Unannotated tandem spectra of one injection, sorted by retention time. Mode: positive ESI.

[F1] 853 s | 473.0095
msms = {473.008: 100, 444.727: 37, 470.894: 22, 338.872: 22, 311.059: 21, 231.110: 21, 469.867: 21, 355.908: 20, 446.733: 20, 406.751: 20, 401.885: 20, 448.445: 18, 185.115: 18, 466.863: 18, 212.153: 17, 324.156: 17, 211.155: 17, 240.095: 17, 332.979: 17, 361.214: 17, 450.764: 17, 468.252: 17, 260.135: 17, 439.483: 17, 106.050: 16, 356.201: 16, 423.016: 16}

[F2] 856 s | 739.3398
msms = {553.244: 100, 583.818: 96, 478.259: 92, 483.885: 92, 227.113: 91, 658.412: 87, 693.224: 87, 444.207: 83, 525.150: 83, 403.957: 81, 587.509: 81, 664.636: 81, 668.301: 81, 621.756: 79, 394.020: 77, 671.085: 77, 584.342: 76, 646.390: 74, 243.044: 72, 231.104: 70, 276.158: 70, 344.139: 70, 588.068: 68, 595.250: 68, 115.096: 66, 454.119: 66, 467.122: 66, 501.250: 66, 689.168: 66, 734.054: 64, 737.381: 64, 356.123: 62, 489.091: 62, 626.276: 62, 259.123: 60, 405.149: 60}

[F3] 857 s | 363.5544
msms = {136.061: 100, 314.361: 74, 316.682: 62, 359.086: 60, 282.061: 57, 352.698: 56, 361.857: 56, 327.059: 54, 259.880: 53, 285.192: 53, 256.047: 52, 284.866: 52, 102.058: 50, 156.976: 50, 268.789: 50, 184.115: 49, 262.934: 49, 223.011: 48, 264.975: 48, 299.942: 48, 130.048: 47, 282.141: 47, 301.759: 47, 253.027: 46, 322.973: 45, 147.196: 44, 348.112: 44, 330.839: 43, 46.013: 42}

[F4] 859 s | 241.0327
msms = {241.031: 100, 127.054: 45, 195.949: 44, 229.941: 44, 167.023: 43, 124.019: 39, 212.919: 39, 203.934: 37, 187.013: 36, 231.912: 36, 116.924: 35, 158.930: 35, 195.048: 34, 228.019: 33, 230.032: 33, 192.033: 33, 233.003: 33, 238.923: 32, 125.953: 31, 223.021: 31, 225.044: 31, 200.944: 30, 220.994: 30, 133.053: 30, 138.080: 30, 136.932: 29, 154.957: 29, 218.059: 29, 115.044: 28, 202.950: 27, 196.980: 27, 226.029: 25, 154.900: 24, 202.913: 24, 110.979: 24, 153.023: 23}

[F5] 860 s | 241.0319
msms = {241.033: 100, 170.998: 27, 193.953: 27, 220.054: 26, 197.969: 25, 236.950: 25, 138.999: 24, 156.155: 23, 192.102: 23, 198.048: 23, 161.978: 23, 167.069: 23, 204.002: 23, 96.008: 22, 176.999: 22, 222.033: 22, 215.033: 22, 133.042: 21, 214.972: 21, 223.106: 21, 155.002: 20, 170.964: 19, 232.994: 19, 206.969: 19, 169.020: 18, 196.913: 18, 200.949: 18, 228.851: 18, 182.899: 18, 213.058: 18, 210.985: 17, 223.026: 17, 163.022: 16, 191.994: 16, 198.913: 16, 112.069: 15}

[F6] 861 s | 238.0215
msms = {223.016: 100, 214.993: 48, 181.207: 47, 217.015: 47, 141.020: 44, 208.132: 44, 236.112: 44, 120.078: 43, 189.017: 43, 222.981: 42, 178.925: 41, 203.015: 41, 169.019: 40, 195.023: 40, 217.126: 40, 205.024: 39, 126.049: 38, 156.080: 38, 196.958: 37, 213.930: 37, 191.021: 37, 211.017: 37, 199.933: 35, 216.090: 35, 193.950: 34, 196.003: 34, 200.048: 34}

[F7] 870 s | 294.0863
msms = {200.938: 100, 246.010: 86, 195.118: 81, 241.203: 81, 254.043: 79, 100.073: 77, 113.063: 76, 230.935: 71, 263.033: 70, 269.911: 70, 272.036: 70, 101.898: 69, 167.041: 69, 170.045: 67, 181.105: 66, 192.039: 66, 189.983: 64, 213.052: 63, 252.971: 63, 188.018: 61, 129.016: 60, 227.110: 60, 260.188: 60, 137.084: 59, 154.965: 59, 231.288: 59, 272.883: 59, 279.196: 59, 235.935: 56, 249.968: 56, 276.911: 56, 164.040: 54, 292.070: 54, 220.985: 53, 161.953: 51, 211.902: 51}

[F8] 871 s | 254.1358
msms = {234.952: 100, 216.941: 54, 198.930: 43, 195.054: 30, 236.954: 28, 236.949: 24, 212.962: 19, 218.932: 19, 220.970: 17, 224.028: 16, 110.097: 16, 201.018: 15, 189.031: 15, 242.053: 15, 128.003: 14, 147.059: 14, 215.092: 13, 228.924: 13, 239.024: 13, 212.928: 13, 108.050: 13, 248.038: 13, 93.871: 12, 174.078: 12, 189.937: 12, 180.945: 12, 181.019: 12, 245.029: 12, 217.039: 11, 235.951: 11, 180.917: 11, 191.207: 11, 199.944: 11, 248.985: 11, 194.075: 10, 199.916: 10}

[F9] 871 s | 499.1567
msms = {499.159: 100, 496.108: 46, 245.060: 46, 496.581: 45, 337.173: 44, 169.059: 43, 349.179: 43, 490.931: 43, 367.115: 43, 126.056: 41, 199.074: 41, 481.111: 41, 496.143: 40, 272.088: 39, 385.088: 39, 424.491: 39, 162.084: 38, 242.090: 38, 173.085: 37, 267.145: 37, 404.157: 37, 153.072: 36, 240.058: 36, 198.146: 35, 250.116: 35, 192.999: 35, 321.081: 35, 485.053: 35, 485.316: 35, 495.386: 35, 313.019: 34, 437.448: 34, 478.167: 34, 208.940: 33, 381.114: 33, 401.244: 33}

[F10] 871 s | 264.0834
msms = {264.083: 100, 234.952: 82, 244.929: 56, 245.926: 47, 221.026: 45, 213.974: 42, 257.034: 40, 219.009: 39, 120.076: 38, 224.776: 38, 148.080: 38, 236.021: 37, 135.078: 36, 147.000: 35, 224.174: 35, 203.015: 35, 241.889: 34, 220.064: 33, 258.064: 32, 187.999: 31, 97.992: 30, 134.018: 30, 198.928: 30, 112.057: 29, 163.086: 29, 201.861: 29, 130.057: 28, 170.030: 28, 183.985: 28, 233.769: 28, 262.106: 28, 133.099: 28, 177.013: 28, 226.921: 28, 153.018: 27, 166.086: 27}

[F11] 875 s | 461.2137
msms = {242.099: 100, 455.434: 63, 425.241: 57, 420.302: 52, 373.966: 50, 129.099: 48, 104.053: 47, 390.916: 47, 351.873: 46, 447.541: 46, 342.179: 45, 387.468: 44, 389.141: 43, 443.420: 43, 244.080: 42, 421.893: 42, 405.482: 41, 413.424: 41, 417.124: 41, 320.672: 41, 127.994: 40, 137.007: 40, 203.920: 40, 421.158: 40, 157.011: 39, 207.098: 39, 425.926: 39, 425.877: 38, 275.161: 37, 362.209: 37, 388.185: 37, 225.077: 37, 397.458: 37, 331.159: 36, 156.016: 35}

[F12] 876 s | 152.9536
msms = {134.944: 100, 152.954: 72, 107.058: 43, 128.046: 42, 133.010: 41, 133.979: 41, 116.933: 37, 143.006: 36, 137.025: 35, 110.975: 34, 135.973: 32, 123.009: 24, 136.942: 22, 144.045: 18, 117.991: 10}

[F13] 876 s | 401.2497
msms = {401.252: 100, 389.227: 42, 315.670: 40, 275.048: 40, 384.183: 40, 216.798: 38, 217.015: 38, 209.100: 37, 291.183: 37, 331.085: 37, 368.103: 37, 277.064: 36, 398.191: 36, 231.951: 36, 363.811: 36, 213.084: 35, 356.907: 34, 240.928: 33, 305.877: 33, 319.995: 33, 175.119: 31, 365.197: 31, 355.819: 31, 359.052: 31, 243.127: 30, 362.902: 30, 365.102: 30, 388.811: 29, 350.155: 28, 228.990: 27, 258.947: 27, 263.021: 26}

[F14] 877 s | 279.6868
msms = {183.148: 100, 239.925: 75, 231.981: 63, 138.856: 61, 250.909: 61, 199.930: 60, 131.982: 53, 217.030: 53, 140.952: 52, 180.947: 49, 232.985: 47, 268.903: 47, 248.985: 46, 185.138: 45, 212.890: 45, 169.028: 44, 236.944: 44, 238.965: 44, 247.024: 44, 263.989: 44, 205.091: 43, 154.065: 42, 184.028: 42, 185.087: 41, 183.088: 40, 182.934: 38, 192.063: 38}

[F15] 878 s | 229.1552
msms = {229.153: 100, 184.936: 24, 206.049: 22, 210.036: 22, 196.922: 22, 174.984: 20, 197.973: 19, 210.968: 18, 188.053: 18, 209.950: 18, 134.058: 17, 191.931: 17, 139.147: 16, 165.037: 16, 179.021: 16, 211.052: 16, 212.913: 16, 134.940: 16, 173.074: 16, 200.944: 16, 117.075: 15, 156.036: 15, 186.972: 15, 195.043: 15, 219.813: 15, 192.086: 14, 170.965: 14, 204.980: 13, 206.027: 13, 207.955: 13, 116.068: 13, 132.103: 13, 193.961: 13, 224.076: 13}

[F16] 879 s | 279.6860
msms = {202.046: 100, 248.994: 91, 180.074: 83, 255.023: 83, 270.928: 81, 260.903: 79, 264.982: 79, 211.928: 77, 192.039: 76, 183.147: 74, 249.974: 71, 130.052: 70, 170.095: 70, 199.017: 70, 260.030: 70, 277.146: 70, 163.900: 69, 174.982: 69, 232.920: 67, 184.949: 66, 222.032: 66, 224.022: 64, 252.976: 63, 277.188: 63, 239.935: 61, 259.982: 59, 106.066: 57, 112.991: 57, 218.968: 56, 258.922: 56, 184.982: 54, 210.953: 54, 244.976: 53}

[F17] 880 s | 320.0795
msms = {320.076: 100, 260.909: 34, 284.025: 34, 304.012: 33, 240.965: 30, 234.974: 30, 234.996: 30, 158.042: 29, 201.121: 29, 162.077: 28, 258.908: 28, 197.048: 28, 230.041: 26, 318.149: 26, 288.986: 26, 298.913: 26, 97.966: 25, 194.910: 25, 263.108: 24, 294.914: 23, 152.102: 22, 207.064: 22, 304.095: 22, 313.086: 22, 212.974: 21, 304.123: 21, 159.071: 21, 161.010: 21, 303.101: 21, 168.101: 20, 268.043: 20, 144.078: 20, 302.001: 19, 180.945: 18, 277.100: 17, 212.916: 15}

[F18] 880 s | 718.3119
msms = {718.307: 100, 129.100: 31, 114.059: 29, 437.897: 28, 240.866: 26, 619.918: 25, 293.158: 25, 644.289: 25, 390.975: 25, 419.210: 25, 638.412: 25, 195.115: 24, 362.138: 24, 498.250: 24, 599.031: 24, 254.122: 23, 592.784: 23, 298.109: 23, 558.796: 23, 125.080: 22, 543.294: 22, 454.272: 22, 116.068: 21, 715.372: 21, 113.116: 21, 460.207: 21, 46.904: 21, 301.117: 21, 436.206: 21, 545.614: 21, 589.511: 21, 147.869: 20, 226.114: 20, 464.256: 20, 199.106: 20, 437.211: 20}

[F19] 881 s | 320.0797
msms = {320.078: 100, 266.200: 23, 263.882: 21, 260.794: 20, 268.019: 20, 219.075: 19, 234.938: 19, 277.872: 19, 297.155: 18, 155.051: 18, 185.009: 18, 245.941: 18, 185.028: 17, 294.918: 17, 144.085: 16, 260.116: 16, 132.078: 16, 270.922: 16, 126.127: 16, 177.047: 16, 183.123: 15, 186.923: 15, 221.106: 15, 282.899: 15, 305.018: 15, 318.159: 15, 188.037: 14, 181.102: 14, 194.837: 14, 205.103: 14, 243.130: 14, 300.869: 14, 304.904: 14, 159.096: 14, 315.201: 14, 110.066: 13}

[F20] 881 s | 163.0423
msms = {115.965: 100, 142.985: 67, 89.949: 43, 133.977: 43, 134.941: 36, 120.078: 30, 146.981: 30, 156.957: 30, 154.960: 29, 117.056: 28, 97.952: 24, 98.970: 24, 124.969: 22, 154.979: 19, 86.084: 12, 130.016: 10, 106.060: 4}

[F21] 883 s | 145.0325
msms = {133.976: 100, 122.023: 44, 106.965: 42, 115.969: 41, 112.134: 34, 121.966: 32, 142.982: 28, 105.956: 21}

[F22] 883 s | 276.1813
msms = {276.183: 100, 216.938: 80, 198.930: 69, 234.950: 59, 198.963: 56, 116.929: 51, 239.975: 45, 167.071: 44, 267.906: 41, 200.953: 40, 262.112: 39, 252.961: 38, 260.902: 38, 178.997: 37, 180.912: 37, 227.101: 37, 226.960: 36, 246.175: 36, 254.964: 35, 266.106: 35, 271.930: 35, 235.942: 34, 131.991: 33, 136.024: 33, 187.051: 33, 200.079: 33, 246.066: 33, 180.950: 32, 199.090: 32, 230.068: 32, 262.962: 31, 265.921: 31, 175.115: 30, 214.090: 30, 214.923: 30, 217.944: 30}

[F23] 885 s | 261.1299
msms = {261.131: 100, 244.936: 26, 182.948: 22, 243.155: 21, 245.935: 19, 190.954: 18, 225.048: 18, 217.144: 17, 226.083: 17, 234.950: 17, 243.071: 17, 89.122: 16, 150.056: 16, 251.098: 16, 167.988: 16, 213.096: 16, 222.056: 15, 214.138: 15, 207.952: 14, 190.128: 13, 224.138: 13, 241.870: 13, 208.095: 13, 182.120: 13, 226.936: 13, 220.040: 12, 216.942: 12, 257.008: 12, 212.930: 11, 242.223: 11, 254.963: 11, 194.940: 10, 190.897: 9}

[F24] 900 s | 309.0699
msms = {309.067: 100, 137.044: 69, 235.932: 57, 288.955: 52, 163.966: 49, 175.061: 48, 281.076: 47, 150.056: 45, 281.917: 43, 300.931: 42, 149.056: 41, 179.042: 41, 284.021: 41, 306.935: 40, 215.886: 40, 254.887: 39, 119.963: 38, 184.979: 38, 295.037: 38, 307.082: 38, 230.005: 37, 230.922: 37, 237.128: 37, 306.137: 36, 110.971: 36, 152.030: 36, 257.899: 35, 159.068: 33, 269.924: 33, 306.976: 33, 176.106: 33, 276.915: 33, 223.062: 31, 286.247: 31, 122.941: 29, 176.067: 29}

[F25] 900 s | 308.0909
msms = {269.913: 100, 232.015: 64, 290.892: 61, 264.099: 55, 268.127: 55, 296.994: 55, 129.045: 54, 120.984: 52, 66.988: 49, 180.944: 49, 306.193: 48, 133.033: 47, 154.065: 47, 255.929: 47, 284.121: 47, 296.915: 45, 169.895: 44, 210.922: 42, 223.103: 42, 273.020: 42, 132.012: 41, 137.048: 40, 177.084: 40, 290.007: 40, 176.917: 39, 210.994: 39, 267.958: 39, 196.961: 38, 236.143: 38, 272.961: 38, 278.054: 38, 184.106: 37, 224.892: 36, 279.917: 36, 142.992: 34, 234.959: 33}

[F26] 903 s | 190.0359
msms = {128.986: 100, 110.975: 87, 160.025: 59, 181.029: 59, 177.063: 55, 107.977: 52, 110.072: 51, 171.983: 50, 163.989: 49, 150.976: 45, 139.004: 44, 145.968: 43, 148.014: 43, 162.999: 43, 176.019: 43, 180.950: 42, 136.944: 41, 137.021: 39, 148.193: 38, 170.967: 35, 106.903: 30, 162.964: 30, 178.035: 30, 100.996: 24, 173.991: 18, 169.002: 14, 134.943: 13}

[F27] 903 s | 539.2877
msms = {507.491: 100, 539.282: 92, 204.113: 79, 441.905: 75, 272.013: 72, 530.586: 71, 189.085: 67, 458.838: 67, 537.714: 67, 464.871: 65, 332.200: 62, 520.725: 60, 366.669: 59, 525.049: 59, 156.011: 58, 493.268: 58, 130.091: 57, 484.935: 57, 536.235: 57, 184.114: 56, 509.981: 56, 203.176: 55, 296.775: 55, 503.442: 55, 534.330: 55, 534.629: 54, 196.113: 53, 303.068: 53, 488.725: 53, 244.136: 52, 367.202: 52, 374.043: 52, 501.436: 52, 351.179: 51, 484.851: 51, 303.211: 49}

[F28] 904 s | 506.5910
msms = {308.090: 100, 179.042: 77, 162.019: 71, 226.113: 62, 417.229: 59, 353.160: 51, 277.110: 50, 147.082: 49, 476.542: 49, 377.203: 48, 188.077: 46, 465.121: 46, 120.085: 45, 473.244: 45, 227.095: 44, 416.725: 44, 344.165: 43, 130.052: 43, 326.954: 43, 414.953: 43, 503.199: 43, 485.254: 42, 486.297: 42, 503.558: 42, 504.268: 42, 184.106: 41, 252.063: 41, 238.072: 40, 202.012: 39, 500.902: 39, 159.028: 38, 198.071: 38, 354.975: 38, 419.067: 38, 445.486: 38, 457.259: 38}

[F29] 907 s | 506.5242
msms = {308.096: 100, 488.167: 80, 179.045: 77, 233.056: 64, 87.980: 52, 433.195: 52, 451.672: 50, 503.567: 46, 136.080: 44, 479.407: 44, 497.264: 43, 407.221: 43, 417.205: 43, 432.744: 42, 439.079: 42, 456.823: 42, 438.159: 41, 193.090: 40, 249.113: 40, 304.081: 40, 407.161: 40, 444.429: 40, 445.817: 40, 493.286: 40, 248.091: 39, 130.050: 38, 183.963: 38, 267.298: 38, 488.659: 38, 159.028: 38, 253.068: 38, 370.877: 38, 425.142: 38, 476.099: 38, 385.181: 37, 410.115: 37}

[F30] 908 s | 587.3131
msms = {587.314: 100, 169.101: 37, 556.217: 35, 361.214: 34, 147.079: 33, 290.159: 32, 169.131: 31, 543.039: 30, 566.507: 30, 585.360: 30, 585.642: 30, 345.357: 29, 397.667: 29, 551.636: 29, 502.207: 28, 188.178: 28, 257.094: 28, 279.162: 28, 341.138: 28, 585.295: 28, 483.779: 27, 129.063: 27, 330.161: 27, 417.257: 27, 542.747: 27, 549.312: 27, 581.350: 27, 293.158: 26, 375.199: 26, 197.125: 24, 360.447: 24, 369.813: 24, 533.783: 24, 185.092: 24, 260.094: 24, 484.759: 24}

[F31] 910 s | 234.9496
msms = {234.948: 100, 216.938: 61, 180.922: 51, 198.929: 47, 226.032: 42, 170.032: 40, 124.975: 37, 107.049: 35, 117.114: 34, 184.989: 34, 146.078: 33, 168.924: 33, 182.983: 33, 191.945: 32, 211.135: 32, 183.858: 31, 194.920: 31, 134.943: 29, 162.094: 29, 97.989: 29, 199.936: 29, 210.910: 29, 156.075: 28, 212.922: 28, 165.011: 28, 212.121: 28, 150.958: 26, 200.940: 26, 168.065: 25, 170.923: 24, 213.959: 24, 206.941: 23, 208.910: 23, 166.091: 22, 177.942: 21, 116.931: 21}

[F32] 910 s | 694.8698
msms = {694.860: 100, 493.758: 51, 616.861: 49, 388.144: 46, 637.085: 43, 460.185: 40, 692.438: 40, 681.296: 39, 692.710: 39, 501.895: 38, 341.223: 38, 579.951: 38, 501.774: 37, 411.720: 36, 424.678: 35, 621.616: 35, 217.132: 35, 276.104: 35, 414.216: 35, 610.600: 35, 645.833: 35, 339.205: 34, 436.474: 34, 138.105: 33, 145.053: 33, 239.104: 32, 227.068: 32, 657.324: 32, 205.088: 31, 322.061: 31, 509.784: 31, 598.139: 31, 619.753: 31, 621.309: 31, 360.065: 30, 469.544: 30}

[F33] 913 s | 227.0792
msms = {227.079: 100, 184.969: 91, 156.970: 86, 199.925: 64, 109.011: 61, 178.915: 58, 191.020: 56, 210.054: 56, 150.039: 55, 189.074: 52, 194.053: 49, 166.961: 48, 207.982: 46, 213.031: 45, 182.058: 44, 185.962: 44, 202.975: 43, 205.952: 42, 211.072: 41, 158.988: 40, 174.015: 40, 196.992: 40, 186.032: 39, 145.083: 38, 147.063: 37, 143.068: 35, 174.987: 35, 196.965: 34, 132.083: 33, 182.008: 33, 184.025: 33, 225.071: 33, 162.941: 32, 138.960: 31, 209.950: 31, 197.067: 30}

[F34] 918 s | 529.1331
msms = {188.072: 100, 490.239: 59, 447.129: 54, 432.112: 52, 397.149: 48, 430.745: 48, 463.536: 47, 284.088: 46, 171.105: 45, 493.936: 45, 222.127: 44, 261.051: 43, 367.881: 43, 450.419: 43, 321.099: 41, 376.196: 41, 189.075: 41, 359.120: 41, 387.245: 41, 408.061: 41, 445.407: 41, 369.164: 40, 401.822: 40, 156.063: 39, 233.161: 39, 207.113: 38, 244.161: 38, 372.016: 38, 447.251: 38, 80.926: 37, 305.071: 37, 205.088: 36, 417.977: 36, 447.184: 36, 499.933: 35}

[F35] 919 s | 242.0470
msms = {228.043: 100, 107.053: 40, 160.018: 40, 230.934: 39, 176.006: 38, 108.996: 37, 216.067: 37, 185.079: 36, 138.056: 35, 180.132: 35, 180.912: 34, 198.958: 34, 200.949: 33, 229.040: 33, 141.032: 33, 125.011: 32, 137.014: 32, 110.055: 31, 212.965: 30, 149.005: 29, 242.045: 29, 131.099: 28, 124.035: 27, 132.083: 27, 209.935: 27, 174.897: 26, 213.044: 26, 221.923: 26, 146.040: 25, 191.001: 25, 209.026: 25, 217.977: 25, 224.063: 25, 235.990: 25, 170.996: 24, 212.023: 24}

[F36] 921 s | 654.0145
msms = {654.017: 100, 654.006: 94, 527.262: 78, 562.086: 70, 594.319: 68, 631.217: 68, 147.072: 64, 391.199: 63, 562.425: 63, 265.137: 62, 507.918: 60, 468.718: 59, 610.223: 59, 427.737: 58, 577.756: 58, 515.796: 57, 535.968: 57, 167.051: 56, 206.112: 54, 315.158: 54, 511.595: 54, 293.836: 52, 629.335: 52, 651.658: 52, 499.733: 51, 633.828: 51, 111.053: 49, 129.104: 49, 575.244: 49, 342.692: 48, 549.756: 47, 141.077: 46, 557.785: 46, 607.439: 46, 398.072: 45, 389.168: 44}

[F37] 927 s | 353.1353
msms = {353.135: 100, 347.148: 60, 329.227: 56, 253.115: 51, 314.791: 48, 318.261: 47, 130.052: 44, 319.931: 44, 323.138: 44, 300.023: 43, 342.874: 43, 317.804: 43, 347.799: 43, 291.892: 42, 307.035: 42, 271.072: 41, 121.098: 40, 304.934: 40, 248.932: 39, 309.049: 39, 326.904: 38, 331.214: 37, 172.954: 36, 234.151: 36, 296.942: 36, 266.946: 35, 79.099: 34, 120.089: 34, 315.045: 34, 282.939: 34, 276.038: 33, 230.934: 32, 296.072: 32, 351.143: 32}

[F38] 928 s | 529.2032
msms = {529.204: 100, 502.429: 40, 470.410: 33, 474.843: 33, 148.060: 32, 479.981: 32, 337.654: 30, 423.208: 30, 268.189: 29, 476.068: 29, 510.830: 29, 379.205: 29, 422.235: 29, 492.826: 29, 526.576: 28, 440.526: 28, 459.941: 28, 527.210: 28, 101.074: 27, 431.660: 27, 442.891: 27, 417.509: 26, 137.109: 25, 285.050: 25, 334.141: 25, 191.122: 25, 259.091: 25, 331.145: 25, 432.867: 25, 201.087: 24, 217.111: 24, 408.172: 24, 436.906: 24, 387.193: 24, 403.904: 24, 459.801: 24}

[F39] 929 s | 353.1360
msms = {353.134: 100, 339.135: 24, 322.740: 23, 349.077: 22, 315.141: 21, 327.754: 21, 137.060: 20, 309.092: 20, 315.943: 20, 276.938: 19, 281.110: 19, 293.073: 19, 330.897: 19, 344.172: 19, 347.133: 18, 296.196: 18, 177.063: 17, 272.909: 17, 320.878: 17, 322.683: 17, 134.044: 17, 144.083: 17, 228.055: 17, 229.083: 16, 269.918: 16, 284.182: 16, 196.083: 16, 335.353: 16, 225.056: 15, 297.152: 15, 233.115: 15, 293.945: 15, 315.971: 15, 328.990: 15, 130.073: 15, 159.086: 14}

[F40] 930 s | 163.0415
msms = {133.981: 100, 106.960: 38, 124.972: 31, 142.983: 27, 110.957: 26, 135.980: 23, 134.948: 21, 97.954: 20, 121.061: 20, 127.938: 19, 143.068: 14, 155.061: 14, 157.994: 14, 145.109: 13, 156.961: 8, 142.040: 8, 143.990: 7, 134.837: 7}

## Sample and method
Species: Mus musculus
Mass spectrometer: maXis
Study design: Mass spectrometry of mouse samples from a maternal immune stimulation model of autism. Samples cover feces, intestine, cecum, brain and serum, plus plant feed and control runs.
Sample: material: brain
Project: Autism MIA mouse model 20140808
